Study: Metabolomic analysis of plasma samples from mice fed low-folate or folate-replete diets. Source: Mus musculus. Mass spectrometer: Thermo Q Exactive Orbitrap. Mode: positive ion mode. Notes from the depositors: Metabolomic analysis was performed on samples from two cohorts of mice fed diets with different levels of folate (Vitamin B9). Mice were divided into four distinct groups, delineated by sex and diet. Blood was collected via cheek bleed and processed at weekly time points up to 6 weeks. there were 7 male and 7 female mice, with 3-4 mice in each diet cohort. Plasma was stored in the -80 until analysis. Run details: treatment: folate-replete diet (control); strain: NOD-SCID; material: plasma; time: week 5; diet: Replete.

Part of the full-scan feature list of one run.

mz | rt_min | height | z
155.990 | 19.97 | 6.3e4 | -
353.207 | 19.97 | 6.1e4 | -
239.139 | 19.99 | 5.4e5 | 1
374.903 | 19.99 | 3.8e5 | -
452.881 | 19.99 | 1.8e5 | -
311.945 | 19.99 | 1.6e5 | -
438.841 | 19.99 | 1.5e5 | -
378.900 | 19.99 | 1.5e5 | -
135.097 | 19.99 | 1.4e5 | -
396.915 | 19.99 | 8.7e4 | -
278.903 | 19.99 | 7.4e4 | -
400.885 | 19.99 | 6.8e4 | -
423.183 | 19.99 | 6.1e4 | -
1031.621 | 26.99 | 6.3e4 | -
1015.991 | 27.07 | 6.0e4 | -
1024.224 | 27.10 | 6.1e4 | -
1089.785 | 27.16 | 6.0e4 | -
1015.654 | 27.17 | 6.9e4 | -
1080.824 | 27.18 | 6.3e4 | -
1072.209 | 27.24 | 6.1e4 | -
1079.768 | 27.24 | 8.4e4 | -
1092.039 | 27.26 | 6.1e4 | -
1087.907 | 27.26 | 8.2e4 | -
1080.654 | 27.27 | 7.3e4 | -
1086.825 | 27.31 | 7.6e4 | -
1041.670 | 27.31 | 6.6e4 | -
1043.025 | 27.31 | 6.3e4 | -
1036.374 | 27.32 | 6.3e4 | -
1034.929 | 27.32 | 7.1e4 | -
1092.435 | 27.32 | 7.1e4 | -
1081.987 | 27.33 | 6.8e4 | -
1082.851 | 27.36 | 9.0e4 | -
1029.186 | 27.36 | 6.2e4 | -
1032.317 | 27.36 | 6.0e4 | -
1094.023 | 27.37 | 6.5e4 | -
1040.301 | 27.38 | 6.6e4 | -
1043.145 | 27.40 | 7.4e4 | -
1084.448 | 27.41 | 6.2e4 | -
1092.531 | 27.41 | 6.0e4 | -
1089.532 | 27.42 | 1.2e5 | -
